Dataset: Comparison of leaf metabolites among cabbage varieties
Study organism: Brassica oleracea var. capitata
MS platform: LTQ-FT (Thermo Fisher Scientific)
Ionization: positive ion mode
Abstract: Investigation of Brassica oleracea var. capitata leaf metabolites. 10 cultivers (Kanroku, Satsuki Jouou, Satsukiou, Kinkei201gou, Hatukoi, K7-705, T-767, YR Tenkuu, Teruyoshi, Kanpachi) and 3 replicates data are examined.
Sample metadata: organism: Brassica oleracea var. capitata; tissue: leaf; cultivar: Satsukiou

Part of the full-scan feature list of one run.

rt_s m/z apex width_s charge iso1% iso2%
2989 585.483 6.5e3 26 - - -
2991 785.461 2.2e4 36 - - -
2991 1118.765 1.7e4 42 1 61 -
2991 266.232 1.3e4 18 - - -
2992 1184.669 2.2e4 47 - - -
2994 308.000 3.5e4 11 - - -
2994 1125.615 2.0e4 86 - - -
2994 615.405 1.2e4 18 - - -
2994 235.186 1.1e4 70 - - -
2994 1140.698 7.9e3 16 - - -
2994 1218.681 6.1e3 20 - - -
2996 497.111 1.4e4 12 - - -
2998 430.371 1.1e4 18 - - -
2998 828.577 9.6e3 14 - - -
2998 1102.775 6.1e3 27 - - -
2999 1101.614 1.9e4 25 - - -
2999 556.442 1.7e4 14 - - -
2999 641.271 1.5e4 23 - - -
2999 1120.654 7.7e3 28 - - -
3001 873.582 1.0e4 30 - - -
3001 781.579 9.9e3 20 - - -
3003 1320.772 1.2e4 30 - - -
3003 419.315 1.0e4 18 - - -
3005 309.997 2.7e4 14 - - -
3005 782.573 1.4e4 30 - - -
3005 630.191 1.3e4 86 - - -
3005 555.175 1.1e4 14 - - -
3006 712.501 1.7e4 28 - - -
3006 1132.651 8.1e3 18 - - -
3006 235.165 7.8e3 21 - - -
3008 740.523 1.6e4 30 - - -
3008 811.401 1.5e4 81 - - -
3008 249.206 9.0e3 32 - - -
3008 1083.622 6.3e3 7 - - -
3010 495.114 3.8e4 91 - - -
3010 512.416 1.8e4 11 - - -
3010 266.232 1.5e4 14 - - -
3010 810.436 7.8e3 35 2 112 -
3010 1119.800 7.7e3 23 - - -
3012 381.035 4.8e4 23 - - -
3012 376.021 2.2e4 21 - - -
3012 693.449 9.3e3 25 - - -
3012 986.607 9.2e3 11 - - -
3012 378.015 6.5e3 12 - - -
3012 1020.759 6.2e3 14 - - -
3015 266.232 1.2e4 13 - - -
3015 851.253 9.5e3 25 - - -
3015 818.915 8.3e3 12 - - -
3017 309.997 2.4e4 14 - - -
3017 311.001 1.2e4 14 - - -
3019 794.505 2.0e4 9 - - -
3019 827.563 8.9e3 34 - - -
3021 541.281 1.4e4 23 - - -
3022 754.545 1.4e4 32 - - -
3022 780.590 1.2e4 70 1 53 -
3022 1123.795 1.0e4 29 - - -
3022 734.534 9.0e3 18 - - -
3024 1124.722 3.7e4 95 - - -
3024 468.389 2.1e4 13 - - -
3024 1176.194 1.1e4 40 - - -
3026 540.946 4.0e4 54 - - -
3026 1340.839 2.3e4 25 1 78 -
3026 376.021 1.8e4 11 - - -
3026 780.574 1.8e4 62 - - -
3026 1177.198 1.5e4 23 - - -
3026 1441.037 1.4e4 14 - - -
3026 570.509 1.4e4 13 - - -
3026 780.484 1.3e4 43 - - -
3026 1140.579 1.1e4 66 - - -
3026 1139.849 6.8e3 32 - - -
3028 1464.121 2.8e4 18 1 87 -
3028 758.570 1.8e4 60 - - -
3028 1107.674 1.2e4 34 - - -
3028 872.526 6.4e3 18 - - -
3029 780.538 4.6e4 32 1 51 -
3029 1084.691 3.1e4 220 1 30 -
3029 1495.764 2.4e4 88 - - -
3029 1176.696 2.2e4 32 - - -
3029 1065.638 1.7e4 22 - - -
3029 379.029 1.4e4 14 - - -
3029 810.959 1.1e4 18 - - -
3029 390.768 1.0e4 9 - - -
3029 376.051 9.6e3 117 - - -
3029 376.056 8.9e3 41 - - -
3029 709.448 7.9e3 25 - - -
3031 728.367 1.2e4 22 - - -
3031 556.173 1.1e4 23 - - -
3031 666.604 6.7e3 16 - - -
3033 308.000 3.8e4 43 - - -
3033 381.029 7.0e3 11 - - -
3035 733.583 2.4e4 14 - - -
3035 781.578 1.1e4 46 - - -
3037 266.232 1.3e4 16 - - -
3037 1118.764 1.1e4 23 - - -
3037 871.528 7.5e3 32 - - -
3038 1102.614 1.3e4 18 - - -
3040 309.998 3.0e4 18 - - -
3042 376.021 2.4e4 14 - - -
3042 1102.636 1.0e4 93 - - -
3042 1120.656 1.0e4 14 - - -
3044 609.237 8.3e3 45 - - -
3046 308.000 3.4e4 13 - - -
3046 850.252 1.6e4 41 - - -
3046 751.536 1.3e4 11 - - -
3046 380.025 1.2e4 11 - - -
3046 497.111 1.2e4 49 - - -
3046 886.557 9.6e3 16 - - -
3046 537.149 8.5e3 11 - - -
3048 1038.793 1.6e4 23 - - -
3048 1022.769 1.3e4 60 - - -
3048 925.273 1.1e4 19 - - -
3048 382.037 8.4e3 21 - - -
3049 768.563 4.7e4 28 1 45 -
3049 589.483 2.7e4 20 - - -
3049 768.525 7.6e3 24 - - -
3051 794.506 2.3e4 12 - - -
3051 824.544 1.5e4 31 - - -
3051 1107.676 1.3e4 15 - - -
3051 610.306 8.3e3 22 - - -
3053 726.480 1.2e4 12 - - -
3053 1125.761 1.1e4 39 - - -
3053 573.487 1.0e4 38 - - -
3053 1139.697 1.0e4 13 - - -
3053 726.332 8.7e3 24 - - -
3053 235.165 8.6e3 11 - - -
3053 724.462 5.5e3 21 - - -
3055 1092.841 2.8e4 77 - - -
3055 811.920 2.0e4 45 - - -
3056 1317.754 2.3e4 104 - - -
3056 727.511 2.2e4 22 - - -
3056 1293.757 1.8e4 121 1 83 -
3056 1036.776 1.8e4 10 - - -
3056 810.938 8.1e3 29 - - -
3058 872.577 4.7e4 153 - - -
3058 997.766 2.5e4 45 - - -
3058 1101.611 1.6e4 11 - - -
3058 430.371 1.4e4 56 - - -
3058 269.814 1.3e4 20 - - -
3058 1368.384 1.2e4 11 - - -
3058 1139.730 9.7e3 60 - - -
3058 1118.796 9.1e3 108 - - -
3058 628.172 8.4e3 31 - - -
3059 738.479 2.5e4 11 - - -
3059 1093.845 1.9e4 33 - - -
3059 266.232 1.6e4 33 - - -
3059 759.574 1.0e4 22 - - -
3059 702.233 9.2e3 11 - - -
3059 1114.727 7.8e3 12 - - -
3061 1019.751 1.8e4 52 1 82 -
3061 1065.639 1.4e4 8 - - -
3061 597.487 1.3e4 24 - - -
3061 235.187 6.0e3 31 - - -
3063 610.296 1.3e4 17 - - -
3063 608.268 1.3e4 79 - - -
3064 1315.740 1.9e4 109 - - -
3064 643.587 1.8e4 29 - - -
3064 539.633 1.3e4 13 - - -
3066 380.039 2.7e4 12 - - -
3066 828.657 2.4e4 33 1 61 -
3066 1320.772 1.5e4 40 - - -
3066 666.604 1.2e4 42 - - -
3066 1014.793 1.2e4 27 - - -
3066 269.808 1.1e4 12 - - -
3066 381.027 8.4e3 43 - - -
3066 871.552 6.6e3 8 - - -
3069 1037.780 1.0e4 26 - - -
3069 712.500 9.2e3 7 - - -
3069 1023.786 7.8e3 19 - - -
3069 307.996 6.8e3 12 - - -
3071 703.510 1.8e4 38 - - -
3071 1139.695 1.2e4 30 - - -
3071 726.377 1.1e4 15 - - -
3071 1126.616 5.6e3 11 - - -
3073 336.326 2.2e4 14 - - -
3075 640.286 9.7e3 28 - - -
3075 810.940 6.8e3 18 - - -
3076 968.594 1.9e4 16 - - -
3078 658.510 2.1e4 33 - - -
3078 1319.769 1.8e4 55 - - -
3078 382.037 8.0e3 37 - - -
3078 377.050 8.0e3 23 - - -
3078 726.391 6.4e3 13 - - -
3080 378.018 2.4e4 32 - - -
3080 794.504 1.5e4 11 - - -
3080 541.282 1.3e4 35 - - -
3080 734.498 5.7e3 16 - - -
3082 308.000 4.0e4 14 - - -
3084 1464.122 1.7e4 23 1 98 -
3084 1439.027 1.1e4 11 - - -
3084 630.192 1.1e4 13 - - -
3084 702.181 7.5e3 27 - - -
3086 309.997 3.4e4 33 - - -
3086 376.021 3.1e4 23 - - -
3086 732.593 2.1e4 25 1 45 -
3086 818.915 1.5e4 13 - - -
3086 1101.633 1.5e4 179 - - -
3086 732.500 1.5e4 22 1 44 -
3086 754.545 1.3e4 33 - - -
3086 1123.505 1.2e4 33 - - -
3086 612.208 1.2e4 33 - - -
3086 470.357 9.7e3 14 - - -
3086 1124.798 9.0e3 42 - - -
3086 237.187 7.1e3 20 - - -
3087 526.431 1.8e4 46 - - -
3087 235.185 1.4e4 59 - - -
3087 1442.047 1.2e4 7 - - -
3087 1146.754 8.7e3 13 - - -
3087 1107.704 8.1e3 24 - - -
3087 732.485 6.9e3 12 - - -
3089 1340.838 2.1e4 25 1 101 -
3089 755.549 1.1e4 14 - - -
3089 1101.770 1.1e4 37 - - -
3091 1176.196 1.7e4 30 2 112 -
3091 614.484 1.5e4 47 - - -
3091 872.527 1.1e4 92 - - -
3091 886.558 8.3e3 18 - - -
3091 1118.795 7.6e3 27 - - -
3093 1105.669 4.1e4 303 - - -
3093 1121.642 2.5e4 32 1 62 -
3093 1118.764 1.2e4 27 - - -
3093 379.047 1.0e4 40 - - -
3093 778.230 8.3e3 7 - - -
3093 311.001 7.6e3 18 - - -
3093 871.600 7.3e3 14 - - -
3093 810.454 7.1e3 12 - - -
3094 1316.744 1.5e4 30 - - -
3094 1085.695 1.2e4 50 - - -
3094 1107.674 1.0e4 12 - - -
3094 269.813 1.0e4 10 - - -
3096 381.035 4.9e4 39 - - -
3096 308.000 4.8e4 12 - - -
3096 1083.688 4.5e4 237 - - -
3096 382.029 4.2e4 110 - - -
3096 1036.777 1.4e4 47 - - -
3096 571.461 1.3e4 10 - - -
3096 657.266 1.1e4 27 - - -
3096 1083.614 6.1e3 23 - - -
3098 376.021 2.5e4 18 - - -
3098 1104.704 1.0e4 19 - - -
3098 871.523 9.6e3 43 - - -
3100 794.505 2.5e4 10 - - -
3100 1318.758 2.0e4 44 - - -
3100 235.173 1.8e4 21 - - -
3100 799.463 1.3e4 14 - - -
3100 641.270 1.3e4 93 - - -
3100 235.188 9.2e3 23 - - -
3100 377.050 7.8e3 25 - - -
3101 570.458 2.5e4 45 - - -
3101 555.174 1.3e4 24 - - -
3101 885.553 1.3e4 98 - - -
3101 1015.795 1.3e4 29 - - -
3103 810.939 7.3e3 10 - - -
3105 392.287 2.7e4 10 - - -
3105 625.276 1.8e4 92 - - -
3105 726.377 1.2e4 25 - - -
3105 925.274 1.1e4 8 - - -
3105 1021.768 1.1e4 32 - - -
3105 1140.586 9.9e3 13 - - -
3106 629.194 2.8e4 10 - - -
3106 780.527 2.2e4 18 1 43 -
3106 1495.751 1.8e4 72 - - -
3106 359.740 1.3e4 10 - - -
3106 309.991 6.4e3 12 - - -
3108 309.997 3.8e4 7 - - -
3108 728.367 1.1e4 28 - - -
3110 999.558 2.7e4 25 1 77 -
3110 745.489 1.5e4 10 - - -
3110 704.210 1.0e4 45 - - -
3111 391.274 1.4e4 22 - - -
3111 1139.619 9.0e3 20 - - -
3111 1140.734 7.4e3 31 - - -
3111 1126.609 5.8e3 15 - - -
3113 382.029 3.9e4 8 - - -
3113 625.457 1.4e4 15 - - -
3113 1139.695 1.1e4 12 - - -
3113 597.487 1.1e4 17 - - -
3113 382.038 7.4e3 23 - - -
3115 1368.384 1.6e4 159 - - -
3116 842.653 1.7e4 60 - - -
3116 843.628 1.0e4 60 - - -
3116 724.460 6.8e3 13 - - -
3118 865.527 1.6e4 72 - - -
3118 1101.633 1.6e4 17 - - -
3118 818.413 1.4e4 17 - - -
3118 311.995 1.3e4 65 - - -
3118 359.745 1.2e4 13 - - -
3118 1320.772 1.2e4 44 - - -
3118 223.542 1.0e4 13 - - -
3120 308.000 5.0e4 31 - - -
3120 1106.672 3.2e4 203 1 35 -
3120 482.405 1.8e4 44 - - -
3120 377.046 1.4e4 30 - - -
3120 666.603 1.1e4 10 - - -
3120 777.233 1.1e4 30 - - -
3120 1085.692 1.1e4 29 - - -
3121 1124.721 4.8e4 53 - - -
3121 1372.382 1.3e4 38 - - -
3121 609.238 1.0e4 114 - - -
3121 537.149 8.0e3 10 - - -
3123 615.498 4.7e4 41 1 50 -
3123 382.029 3.5e4 13 - - -
3123 376.021 2.6e4 12 - - -
3123 1370.381 2.3e4 60 - - -
3123 1280.217 1.2e4 20 - - -
3123 871.530 7.8e3 17 - - -
3125 777.553 1.2e4 27 - - -
3125 843.700 1.1e4 12 - - -
3125 1120.658 6.2e3 14 - - -
3126 1140.619 1.4e4 19 - - -
3126 223.538 1.1e4 13 - - -
3126 223.536 1.1e4 15 - - -
3126 223.545 9.1e3 13 - - -
3126 708.469 9.0e3 19 - - -
3128 842.626 2.0e4 55 - - -
3128 776.234 2.0e4 65 - - -
3128 873.581 1.8e4 89 - - -
3128 539.625 1.4e4 39 - - -
3128 269.812 1.2e4 15 - - -
3128 1140.735 9.1e3 32 - - -
3128 957.575 8.9e3 12 - - -
3128 886.556 7.8e3 15 - - -
3130 1127.693 1.3e4 72 - - -
3130 956.576 9.1e3 19 - - -
3130 842.714 9.1e3 31 - - -
3131 961.586 2.3e4 29 1 60 -
3131 924.272 1.6e4 99 1 69 -
3131 843.657 1.4e4 12 - - -
3131 1015.496 1.2e4 15 - - -
3131 1146.755 8.8e3 14 - - -
3133 541.281 1.3e4 12 - - -
3133 1088.520 1.1e4 49 - - -
3133 998.768 8.8e3 14 - - -
3133 716.522 8.4e3 18 - - -
3133 1124.511 5.9e3 12 - - -
3135 1369.384 2.4e4 99 - - -
3135 1123.794 1.5e4 56 - - -
3135 438.379 1.4e4 10 - - -
3135 1139.732 1.0e4 42 - - -
3135 397.383 9.2e3 22 - - -
3135 816.679 6.2e3 13 - - -
3136 1231.750 1.3e4 33 - - -
3136 1125.761 1.1e4 42 - - -
3136 469.400 9.5e3 8 - - -
3136 852.250 9.5e3 21 - - -
3138 235.185 1.4e4 43 - - -
3138 842.591 8.5e3 7 - - -
3140 1125.613 2.1e4 133 - - -
3140 864.655 1.7e4 34 1 43 -
3140 842.695 1.2e4 27 - - -
3140 1014.500 9.9e3 26 - - -
3140 1385.398 9.2e3 11 - - -
3140 1125.539 7.6e3 16 - - -
3142 1382.400 8.0e3 12 - - -
3142 1114.730 7.9e3 19 - - -
3143 810.454 8.6e3 12 - - -
3145 1495.750 2.0e4 11 - - -
3145 1101.767 1.1e4 21 - - -
3145 380.015 7.8e3 20 - - -
3146 778.511 4.0e4 11 1 50 -
3146 783.467 1.9e4 8 - - -
3146 607.243 1.6e4 28 - - -
3146 597.488 1.1e4 21 - - -
3146 726.392 1.0e4 36 - - -
3146 816.615 8.0e3 53 - - -
3148 539.629 1.4e4 18 - - -
3148 311.995 1.0e4 72 - - -
3148 610.210 6.1e3 21 - - -
3149 540.947 3.0e4 17 - - -
3149 1124.757 2.8e4 225 - - -
3149 866.530 1.1e4 16 - - -
3149 1139.732 9.8e3 79 - - -
3151 309.997 2.7e4 11 - - -
3151 799.534 2.5e4 29 - - -
3151 1101.612 1.0e4 20 - - -
3151 810.939 6.0e3 12 - - -
3152 608.252 1.6e4 24 - - -
3152 1385.825 1.5e4 20 1 83 -
3152 794.562 1.4e4 27 1 51 -
3152 376.051 8.2e3 29 - - -
3154 1216.570 1.6e4 23 - - -
3154 608.330 7.9e3 15 - - -
3155 1213.577 2.5e4 23 1 94 74
3155 1140.578 1.4e4 120 1 56 -
3155 800.537 1.1e4 28 - - -
3155 810.437 8.9e3 37 - - -
3157 608.307 4.5e4 23 - - -
3157 308.000 3.7e4 12 - - -
3157 726.331 2.2e4 12 - - -
3157 1140.698 1.3e4 38 - - -
3157 235.187 8.7e3 54 - - -
3158 309.997 2.8e4 8 - - -
3158 606.283 1.0e4 17 - - -
3160 655.276 2.0e4 18 - - -
3160 610.297 1.4e4 76 - - -
3160 641.271 1.1e4 32 - - -
3160 1120.650 6.9e3 11 - - -
3161 376.021 2.0e4 14 - - -
3161 818.413 1.8e4 27 2 56 -
3161 1124.538 1.8e4 52 - - -
3161 1124.797 1.0e4 76 - - -
